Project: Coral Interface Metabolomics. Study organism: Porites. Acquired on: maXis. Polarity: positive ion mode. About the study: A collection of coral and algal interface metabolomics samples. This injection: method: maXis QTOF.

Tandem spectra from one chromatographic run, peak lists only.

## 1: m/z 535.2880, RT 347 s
535.2870:100 355.1928:18 289.1013:17 104.1070:16 280.2208:16 276.0603:16 152.0627:15 132.0992:15 533.2615:15 396.2865:15 243.2049:14 340.1823:14 249.0834:14 122.1033:13 417.2523:13 447.2011:13 341.0958:13 437.1777:12 162.1395:12 172.0360:12 532.3727:12 391.2259:12 402.1647:12 194.0436:11 295.1863:11 133.0690:11 171.1039:11 364.2143:11 135.0899:11 145.0827:11 247.0859:11 295.2512:11 392.1740:11 221.1577:10 306.1988:10 430.1571:10

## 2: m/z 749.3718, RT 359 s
349.2762:100 749.3730:87 389.2623:78 331.2635:70 385.2026:44 332.2659:36 381.2033:34 403.2047:32 350.2786:28 383.2224:27 419.2804:24 390.2435:22 317.2112:20 385.2363:20 387.2164:18 377.2189:18 417.2670:18 239.1285:17 85.0298:16 421.1961:16 423.2400:16 251.1677:15 147.0382:15 386.7409:15 391.2448:15 280.1310:14 368.8915:14 662.3239:14 105.0716:14 311.1790:14 381.2758:14 127.0910:14 192.1432:14 255.1433:14 341.1178:14 83.0853:14

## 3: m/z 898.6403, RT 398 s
504.3430:100 505.3448:49 445.2675:26 446.2712:10 104.1092:9 86.1009:9 331.2805:7 502.3234:6 506.3401:5 503.8918:5 353.2649:5 481.9940:5 195.1470:5 208.1037:5 405.0435:5 509.3099:5 483.3610:5 895.2569:5 181.0093:4 507.3443:4 520.7999:4 482.3701:4 361.3138:4 137.0561:4 166.9482:4 357.4099:4 344.2932:4

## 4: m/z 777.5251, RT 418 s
393.2365:100 411.2489:91 412.2513:41 371.2582:31 389.2716:24 394.2420:23 415.2421:21 390.2678:15 409.2165:14 401.2624:13 413.2180:12 400.2161:11 171.1195:10 193.1282:9 333.1323:9 447.3235:9 201.1610:9 365.2203:9 391.9143:9 149.0893:9 425.2693:9 413.1709:8 213.1728:8 373.2557:8 348.2643:8 433.2672:8 742.3762:8 237.1210:8 279.7386:8 431.2821:8 469.2970:8 291.2346:8 330.0447:8 322.0194:8 170.1069:7 372.2423:7

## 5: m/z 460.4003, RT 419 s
460.3990:100 427.3278:10 236.1440:10 416.3998:10 211.1719:10 218.1438:10 162.1174:10 307.1734:9 225.1216:9 354.2080:9 131.1043:9 144.1001:9 149.0989:9 289.2567:9 176.1167:9 290.2617:9 175.0368:9 350.2238:9 107.0889:8 109.0679:8 273.2666:8 287.2049:8 338.0188:8 145.1118:8 200.1634:8 205.1066:8 288.0882:8 345.1090:8 171.0778:8 383.2966:8 215.0807:8 130.0866:8 173.1379:8 271.2416:8 161.1109:7 215.1394:7

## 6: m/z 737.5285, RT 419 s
371.2563:100 389.2661:51 372.2595:20 390.2686:16 369.2461:12 299.1597:9 375.2500:8 393.2372:7 300.1694:6 391.2481:6 397.2426:6 391.2726:6 403.2934:5 610.3900:4 369.2101:4 228.0990:4 404.2965:4 392.2517:4 403.1856:4

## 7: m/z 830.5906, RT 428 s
466.3294:100 467.3303:37 448.3221:11 363.2997:10 468.3435:10 312.3252:8 488.3165:7 449.3199:7 294.3088:6 510.3086:6 445.2697:6 333.2631:6 446.2720:6 175.1343:5 501.3212:5 324.9726:5 181.1165:5 237.1884:5 356.2953:5 295.3675:5 401.2665:5 466.3950:5 203.0566:5 245.1121:5 167.0717:5 329.0958:5 344.2384:5 364.3074:5 193.1199:5 341.2113:5 451.2928:5 522.2604:5 730.3907:5 459.2534:5 580.3313:5 371.2587:5

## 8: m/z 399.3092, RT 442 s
399.3074:100 222.1236:12 197.1264:11 91.0553:10 253.2036:10 106.0744:10 135.1152:10 75.9021:10 105.0715:10 149.0916:10 250.1682:10 159.1187:10 50.9587:9 80.0616:9 189.1715:9 199.1129:9 295.2202:9 181.1270:9 191.0754:8 220.1241:8 309.2147:8 296.2971:8 334.2758:8 145.1041:8 277.1941:8 147.1249:8 301.3483:8 185.1378:8 267.2148:8 121.1124:7 211.1516:7 212.1174:7 107.0840:7 211.1747:7 284.2412:7 201.1601:7

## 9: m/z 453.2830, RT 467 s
453.2849:100 120.0799:51 313.2760:31 451.3207:17 96.9345:16 126.9387:16 155.0159:15 137.0982:15 277.1868:15 349.1943:14 96.9854:14 147.0479:13 193.1641:13 121.0775:13 117.0756:13 131.0840:13 199.1440:12 241.2127:12 335.2672:12 148.0765:12 315.2741:12 363.2401:12 193.0785:11 395.3336:11 320.1530:11 344.1903:11 133.0874:10 222.9587:10 433.2755:10 123.1268:10 213.1670:10 238.0801:10 389.9021:10 265.2528:10 420.2625:10 287.2455:9

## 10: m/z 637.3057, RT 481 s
581.2410:100 525.1765:71 637.3021:54 582.2444:50 393.0869:38 526.1791:33 337.0225:18 189.1640:14 313.2721:13 147.1202:12 469.1209:12 283.1129:10 239.0429:10 394.0874:10 237.0840:10 635.3947:9 411.0868:9 583.2479:8 215.0486:8 96.0908:8 395.0367:8 117.0666:8 187.8142:8 369.2537:8 81.0325:8 242.1364:8 338.1139:8 83.0508:7 207.0784:7 340.7395:7 265.1392:7 582.1516:7 109.0637:7 161.1335:7 227.1811:7 244.1418:7

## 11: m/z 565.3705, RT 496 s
565.3741:100 232.0662:25 463.3087:18 147.0164:16 253.1090:16 563.3633:15 95.0860:15 169.0455:14 217.0852:14 232.1335:14 173.0281:13 347.3060:13 133.1125:13 487.2630:13 105.0736:12 134.1074:12 532.3266:12 101.0199:12 376.3660:12 311.2560:12 427.3457:12 133.0644:11 211.0188:11 109.1011:11 169.9074:11 434.2899:11 513.8421:11 155.0554:11 183.1014:11 283.1198:11 483.2389:11 507.3427:11 155.0925:10 249.0896:10 256.2620:10 269.1354:10

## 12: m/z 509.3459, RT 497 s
509.3450:100 507.4195:26 197.0809:24 110.0730:21 168.0805:19 176.0510:19 86.1000:19 209.1406:16 125.0045:16 187.0498:16 187.0797:16 98.0730:15 295.0568:15 494.5610:14 257.1446:14 95.0532:14 107.0513:14 239.0135:14 295.1797:13 209.0112:13 507.2583:13 507.3401:13 181.0872:13 251.1207:13 282.0842:13 123.0453:12 209.0745:12 256.1510:12 316.3305:12 139.0439:12 222.1197:12 104.1122:12 133.0668:12 269.1521:12 172.0831:11 201.1322:11

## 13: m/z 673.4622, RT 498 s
673.4642:100 671.4492:93 393.2430:21 475.3323:14 670.4358:12 435.3198:12 282.0976:12 669.4493:12 184.0820:11 410.3624:11 108.0532:10 206.0817:10 173.1355:10 584.3972:10 343.1367:10 414.3100:10 394.2414:9 157.9851:9 301.1452:9 145.8308:9 305.2537:9 537.3458:9 180.0775:9 233.0221:9 314.1141:9 569.3510:9 47.0221:9 220.0507:9 251.1049:9 271.0959:9 439.2670:9 142.0248:8 161.0606:8 213.0858:8 236.9865:8 247.1611:8

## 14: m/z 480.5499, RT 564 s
480.5509:100 337.1118:17 338.1086:17 146.1045:12 137.0493:10 347.7806:10 165.0890:10 242.8531:10 272.0360:9 300.7933:9 226.0503:9 247.2454:9 363.2136:9 365.1064:9 273.1913:9 478.3663:9 329.1174:8 369.3385:8 150.1056:8 155.0853:8 201.1040:8 257.1062:8 335.2837:8 442.2966:8 124.9977:8 207.1073:8 305.1355:8 357.8841:8 133.0714:8 256.8449:8 121.0622:8 221.1075:8 227.0826:8 307.1144:8 335.1782:7 122.1055:7

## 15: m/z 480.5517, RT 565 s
480.5519:100 337.1047:12 151.0764:7 137.0306:7 182.8944:7 123.0805:7 324.9580:7 85.1050:7 184.8864:7 405.2279:7 104.1080:6 203.0592:6 333.3136:6 438.1881:6 443.2709:6 137.0004:6 249.1264:6 304.3406:6 311.1158:6 313.9271:6 338.0919:6 119.0909:5 270.3134:5 113.0585:5 243.8780:5 140.0652:5 167.0947:5 185.8878:5 296.2562:5 220.1065:5 252.1642:5 423.2464:5 255.0765:5 409.3036:5 242.8462:5 294.9029:5

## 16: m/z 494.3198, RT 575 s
365.1699:100 421.2286:40 253.0467:25 309.1082:22 366.1782:20 422.2403:20 283.1737:17 419.2308:17 310.1119:16 195.1280:15 167.0436:14 175.1133:13 100.0972:13 477.3038:12 123.1203:12 205.0386:12 286.2258:12 419.7658:12 165.0533:12 264.9326:12 141.0906:11 254.0468:11 183.1219:11 449.3143:11 430.9784:11 270.3193:11 271.1451:11 286.1754:11 381.8004:11 131.0885:10 157.1019:10 90.9777:10 282.0909:10 427.0053:10 456.3203:10 179.0732:10

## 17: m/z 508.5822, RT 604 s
508.5809:100 148.0913:13 179.9736:13 212.0022:12 286.3203:12 167.0103:12 167.0463:12 222.1673:12 326.3039:12 161.1239:11 186.9032:11 391.2541:11 472.3343:11 104.0129:11 96.0813:11 282.2782:11 457.5432:11 124.0928:11 281.8676:11 337.1038:10 382.1154:10 147.0164:10 184.8888:10 196.8659:10 293.1277:10 133.1012:10 163.9877:10 239.0968:10 80.9495:10 104.1082:10 195.1143:10 438.2307:10 236.0910:9 255.2740:9 270.3127:9 192.0609:9

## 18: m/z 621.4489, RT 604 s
621.4482:100 578.4304:28 338.1146:25 577.4257:23 239.1429:22 441.3378:20 313.1710:19 223.1402:19 269.1561:19 149.1308:18 195.1309:18 92.0636:18 158.1078:18 243.8443:18 185.1301:18 117.0930:17 91.0555:17 185.8909:17 143.0893:16 167.0925:16 179.1080:16 215.1541:16 119.0846:16 191.1100:16 209.1379:16 605.6125:16 213.1296:16 387.1600:16 418.2973:16 619.4506:16 80.9486:16 100.1171:16 242.8490:16 218.0621:15 605.4442:15 145.0734:15

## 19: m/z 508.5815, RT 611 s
508.5805:100 270.3171:15 351.2437:12 218.1085:11 475.2840:10 304.3128:10 120.9877:9 85.0994:9 369.1051:9 302.8927:9 137.0608:8 469.3439:8 124.0925:8 185.8959:7 195.0721:7 300.7964:7 404.9716:7 209.0828:7 242.2818:7 365.1340:7 302.9896:7 196.8642:7 205.0383:7 249.1554:7 270.9777:7 337.1969:7 359.2425:7 104.1059:7 283.2803:6 318.7919:6 395.2304:6 372.1742:6 280.0609:6 303.9835:6 363.1905:6 256.0107:6

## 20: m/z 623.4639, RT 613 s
623.4665:100 621.4118:24 495.3798:23 621.4337:22 352.7951:22 620.4222:20 621.4658:20 104.0086:19 485.4828:17 123.0407:17 90.9824:16 342.7789:16 510.3916:16 163.1508:15 161.0149:15 248.1711:15 525.3917:15 394.7365:15 183.1255:15 620.5037:15 265.0744:14 498.3739:14 359.1595:14 450.9666:14 393.1504:14 317.2179:13 425.6582:13 161.0376:13 366.1816:13 278.9210:13 371.0935:13 276.2021:12 371.1662:12 496.3923:12 255.0859:12 496.4277:12

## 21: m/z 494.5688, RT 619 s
494.5658:100 270.3134:13 184.9949:11 176.0643:11 300.8075:11 309.1107:10 104.0122:10 190.9962:10 90.9796:9 243.0534:9 161.0961:9 100.0853:9 87.9769:9 185.8936:8 203.1050:8 317.8032:8 210.0818:8 177.8413:8 317.2860:8 419.2003:8 451.3521:8 223.0065:8 289.1323:8 389.3337:7 184.8885:7 255.2104:7 157.0996:7 165.1301:7 367.2294:7 264.8519:7 303.1876:7 371.1688:7 413.1217:7 417.1759:7 287.0910:7 162.9913:6

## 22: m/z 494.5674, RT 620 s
494.5708:100 309.1092:12 288.0994:8 191.0872:8 163.0018:7 467.1264:7 104.0111:7 251.1277:7 434.1546:7 353.1888:6 365.1646:6 203.0317:6 184.8871:6 242.2921:6 297.0311:6 116.0973:6 151.1160:6 133.0993:5 233.0801:5 253.0497:5 95.0845:5 174.0160:5 270.3167:5 314.7776:5 333.1588:5 152.0093:5 169.0488:5 183.1425:5 267.1704:5 162.0515:5 190.0226:5 290.1578:5 331.2097:5 217.0861:5 226.9515:4 271.3160:4

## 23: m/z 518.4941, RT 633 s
262.2545:100 123.0453:42 280.2650:34 515.3552:34 147.1178:31 161.0530:28 82.9477:27 166.0865:27 405.2522:25 479.0230:25 139.0743:25 280.2342:24 516.3961:24 270.3112:22 93.0752:22 234.2312:22 365.1938:22 131.0907:21 246.1464:21 251.1206:21 147.0166:21 209.0169:21 247.1071:21 337.1074:20 135.1200:19 136.1224:19 231.0598:19 302.9380:19 263.2591:19 264.2663:18 285.1237:18 229.0849:18 250.2501:18 111.9369:17 257.0839:17 400.1662:17

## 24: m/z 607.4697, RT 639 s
607.4681:100 216.9230:32 282.2749:31 394.4288:19 271.7900:18 112.9592:18 180.0666:18 111.1160:18 145.1018:18 205.1181:16 239.1147:16 327.3403:16 417.0655:16 162.1066:15 399.1963:15 149.0504:15 249.1147:15 297.9488:15 574.7131:15 148.0112:15 457.2446:15 162.9967:15 105.0044:14 89.0633:14 151.1521:14 161.0201:14 285.1034:14 256.8224:14 243.2823:13 290.0992:13 121.0009:13 168.0468:13 383.2111:13 455.2533:13 211.1199:13 403.2815:13

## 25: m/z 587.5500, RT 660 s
587.5454:100 190.0226:20 147.0185:19 585.4857:19 240.1588:13 377.2550:13 162.9942:13 167.1082:12 99.0600:12 302.9182:12 89.0599:11 90.9741:11 203.0940:11 287.0578:11 315.1904:11 223.0930:11 134.0182:11 476.3613:11 173.0968:11 254.0563:11 213.0081:11 239.0019:10 543.3834:10 440.7734:10 137.0963:10 85.9712:10 251.8653:10 446.4044:10 153.0699:9 209.0836:9 224.0173:9 355.2165:9 259.1125:9 473.4113:9 303.1881:9 319.0772:9

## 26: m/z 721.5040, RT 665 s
685.4288:100 663.4646:22 226.9946:19 551.3311:17 721.5073:16 495.2620:15 607.3851:15 186.1283:15 664.4565:14 665.4400:14 361.2765:14 215.1441:13 187.1413:13 196.8857:13 213.0064:12 308.8502:12 379.0611:12 243.9391:12 264.9506:12 399.7787:12 403.2879:12 695.6392:12 201.1679:11 247.1692:11 558.4630:11 189.0168:11 359.1471:11 272.1494:11 283.8401:11 357.2322:11 362.3411:11 395.9842:11 603.3313:11 233.0300:10 349.2745:10 279.9701:10

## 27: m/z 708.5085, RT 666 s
495.2644:100 551.3250:80 607.3898:77 663.4536:42 664.4545:37 496.2590:33 552.3293:32 608.3926:22 439.1982:17 551.3923:15 609.3987:15 338.9610:13 665.4632:12 313.1761:12 440.2013:12 216.9249:12 273.9856:12 115.0770:11 259.0529:11 184.8829:11 499.2602:11 607.4530:11 544.1812:11 567.5092:11 238.9509:10 352.9097:10 147.0135:10 553.3264:10 161.1355:10 537.4505:10 637.3307:10 193.1273:9 415.1823:9 311.8864:9 371.2493:9 277.1707:9

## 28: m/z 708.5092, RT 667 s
607.3894:100 663.4553:97 495.2663:77 551.3285:72 496.2763:46 608.3934:39 664.4619:35 553.3289:31 552.3333:27 383.1811:15 591.4894:14 199.0675:12 541.3706:12 708.5118:12 571.5040:12 609.5046:12 167.0737:11 175.1310:11 668.5879:11 234.8879:10 328.0856:10 213.1285:10 317.9363:10 264.8409:10 359.2642:10 528.8224:10 470.3337:10 216.9213:10 439.1949:10 551.4011:10 309.2839:9 439.3527:9 274.9541:9 457.1667:9 463.1620:9 204.0882:9

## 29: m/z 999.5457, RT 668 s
337.1039:100 685.4373:24 338.1082:16 686.4453:8 339.1132:8 687.4412:8 347.2161:7 338.1518:7 434.9348:7 488.6931:7 132.9906:7 388.8534:6 400.2363:6 331.1821:6 341.1516:6 445.0752:6 232.9041:6 379.0266:6 307.1481:6 817.8419:6 188.9296:6 229.0360:6 326.1586:6 451.1767:6 342.8739:5 357.0372:5 375.0472:5 430.0650:5 456.8268:5 530.1855:5 335.2133:5 377.1566:5 600.4303:5 505.9721:5 713.7654:5 337.2070:5

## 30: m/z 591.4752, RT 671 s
591.4768:100 588.5503:42 589.4515:21 589.5598:19 310.3139:17 124.0903:17 398.2278:16 116.0326:16 142.1194:15 208.8903:15 461.3214:14 559.4850:13 120.9419:13 188.0050:13 269.1746:13 459.3218:13 386.9206:13 405.0358:13 252.2115:13 200.9516:12 269.1518:12 87.9785:12 197.1376:12 203.1216:12 226.9476:12 269.2463:12 532.2303:12 203.0111:12 312.9663:11 326.8096:11 365.1366:11 411.8935:11 457.3040:11 472.9425:11 87.0432:11 305.2082:11

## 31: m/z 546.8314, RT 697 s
226.9515:100 158.9623:91 216.9266:74 544.5090:65 100.0711:55 189.0503:52 252.1041:51 371.1548:50 305.2448:47 147.0140:46 306.2577:46 507.2530:46 256.1888:45 123.9464:44 148.9388:44 189.0175:44 291.1292:44 389.2582:44 401.1127:44 303.2353:43 208.8885:42 295.1572:42 543.4694:42 243.8561:41 342.9487:40 82.9530:39 411.2118:39 429.8765:39 149.0625:38 235.1018:38 293.1814:38 491.0789:38 256.8279:37 489.3229:37 233.0409:36 252.9633:36

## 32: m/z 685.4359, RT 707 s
685.4327:100 216.9277:22 430.0871:19 149.0481:18 177.1111:17 543.4558:17 417.2199:16 445.4543:16 147.0238:15 268.8520:14 429.0901:14 234.0608:14 168.0804:14 303.1144:14 150.9738:13 382.1069:13 423.0626:13 617.0087:13 265.0844:13 144.0788:13 491.0970:13 573.0324:13 233.0248:12 251.0945:12 347.2914:12 431.1885:12 266.8512:12 313.2795:12 80.9467:12 196.8615:12 317.1086:12 345.0871:12 453.9227:12 309.3234:11 425.2529:11 430.8419:11

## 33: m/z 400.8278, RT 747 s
399.3084:100 399.2102:42 120.9854:16 190.0270:15 104.0044:14 172.0409:14 353.1682:14 162.0506:13 261.0634:13 165.1013:13 226.9563:13 90.9793:13 399.1519:13 243.0866:12 328.9976:12 208.1236:12 260.0591:12 205.0494:12 343.2278:12 183.0581:12 283.1427:12 160.0351:12 181.0786:12 265.0612:12 398.0804:12 161.9646:11 226.9922:11 106.0149:11 198.8631:11 211.0531:11 398.2866:11 399.2742:11 314.0745:11 331.0161:11 179.1046:10 196.8678:10

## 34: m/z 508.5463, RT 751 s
508.5470:100 256.2618:26 284.2994:19 468.2177:13 90.9797:13 195.0172:12 196.8759:11 243.9314:11 277.9799:11 127.0554:10 147.0144:10 284.3390:10 336.0345:10 462.2281:10 176.0697:10 451.2003:10 489.2584:10 157.0922:10 135.0787:10 206.8875:10 245.9286:10 411.2937:10 222.8701:9 299.1620:9 506.3321:9 465.9022:9 166.0561:9 247.9684:9 492.7160:9 158.9688:8 282.2783:8 216.0035:8 237.1123:8 391.1009:8 136.0392:8 162.0589:8

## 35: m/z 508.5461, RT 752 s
508.5477:100 256.2706:21 216.9273:19 284.2977:17 206.9051:14 158.9715:14 102.0982:13 136.0395:13 236.9476:12 156.9879:12 132.9871:12 166.9568:12 270.1323:11 403.1158:11 208.9660:11 268.2375:11 271.1198:11 446.3838:11 333.1882:11 373.2392:11 219.9277:10 104.0091:10 233.0350:10 181.9716:10 363.1924:10 371.1683:10 433.1615:10 147.0123:10 156.9655:10 385.0947:10 212.2344:9 262.0907:9 307.1958:9 400.1877:9 271.2082:9 315.1872:9

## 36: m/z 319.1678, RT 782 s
319.1683:100 213.1159:67 212.1087:48 278.1404:35 237.1128:32 261.1172:30 262.1188:20 162.1422:18 197.1100:17 148.0912:16 146.0446:16 201.1380:15 214.1178:15 235.1023:15 112.0548:14 229.1333:14 182.9699:14 264.8097:14 107.0668:14 250.1138:13 219.0759:13 236.1183:13 150.0644:12 197.0793:12 238.1164:12 260.1497:11 263.1285:11 303.1425:11 279.1474:11 124.0950:10 123.0520:10 246.1154:9 296.7975:9 226.1312:9 179.1451:9 192.1214:9

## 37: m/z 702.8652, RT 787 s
226.9527:100 158.9677:36 362.9237:29 216.9246:19 430.9205:14 508.7196:14 159.9704:13 535.2398:12 294.9685:12 324.0494:12 672.6171:12 217.9243:12 298.9697:12 456.0607:12 80.9487:11 323.0196:11 435.8871:11 400.8353:11 617.0248:11 227.2418:10 485.3181:10 98.9175:10 181.7890:10 384.8521:10 362.8469:10 437.1289:10 266.8485:9 310.9308:9 434.8170:9 623.1479:9 286.0783:9 436.7840:9 563.1082:9 386.8474:9 499.1303:9 564.8217:9

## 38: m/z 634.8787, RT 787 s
226.9535:100 362.9256:45 294.9404:28 430.9164:26 158.9630:17 126.0536:14 228.9711:13 429.1171:13 498.6863:13 180.0671:12 208.8938:12 397.2378:12 429.1446:12 434.2121:12 194.1161:12 288.9905:12 562.3820:11 120.9728:11 133.0877:11 252.9261:11 313.8680:11 254.0718:11 224.0617:10 243.0970:10 439.1510:10 341.9673:10 381.9757:10 633.2653:10 359.9938:10 438.8845:10 90.9759:10 205.1158:10 224.0181:10 276.8674:10 216.9215:9 277.1089:9

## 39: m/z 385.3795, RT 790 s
324.3269:100 325.3282:20 213.1113:15 124.0901:12 95.0839:11 140.0697:11 324.9216:10 383.2220:10 94.0382:10 326.3384:9 134.0175:9 292.1540:9 322.3147:8 344.1637:8 109.0781:8 191.0889:8 238.1347:8 327.2116:8 164.9302:8 283.1661:7 135.1151:7 205.1319:7 348.2173:7 215.1445:7 221.9265:7 302.1455:7 329.1526:7 195.0274:6 240.0989:6 308.1631:6 269.1871:5

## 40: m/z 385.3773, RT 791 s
324.3259:100 325.3311:21 229.1295:12 99.0812:11 319.1286:10 124.0923:10 154.0493:9 269.1480:9 109.9184:8 260.1584:8 160.0878:8 174.0884:8 269.2523:8 318.1316:8 97.0987:8 190.9048:8 324.1516:8 326.3420:8 287.1740:8 191.1246:7 108.0900:7 171.9991:7 312.1258:7 352.0819:7 201.1260:7 273.1412:7 293.1707:7 269.9279:7 131.0904:6 368.3258:6 228.0986:6 140.0791:6 346.1394:6 377.7742:6 327.1505:5 303.1345:4

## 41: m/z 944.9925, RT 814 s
944.9800:100 125.0311:40 586.7946:39 375.3412:37 378.3047:37 857.7549:35 465.3780:34 843.6548:34 775.6213:33 749.8965:31 853.7020:31 882.5872:31 772.2370:29 795.6790:28 884.8918:27 836.7234:26 651.8277:26 827.7475:25 873.6338:25 727.8732:24 926.5136:24 770.7794:23 912.5895:23 189.0587:22 475.2845:21 848.8997:21 843.1411:21 914.6443:20 573.2990:19 828.4869:19 743.7092:18 859.6306:18 900.6499:18 740.6929:15 792.6540:15 808.0286:15

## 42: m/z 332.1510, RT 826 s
149.0616:100 105.0349:59 97.9902:17 100.9581:12 314.9070:12 193.9439:12 175.8900:11 179.0092:10 198.9586:10 250.9315:10 279.1670:10 110.9864:10 269.0214:10 307.8847:10 56.9142:9 131.0907:9 109.0659:9 246.9203:9 214.8681:9 286.3466:9 139.9829:9 260.8649:9 313.2232:8 282.8858:8 151.9573:7 192.0661:7 128.0632:7 228.9074:7 214.0966:7 257.0360:7 250.8906:6 130.8927:5 214.9176:5 222.9468:5
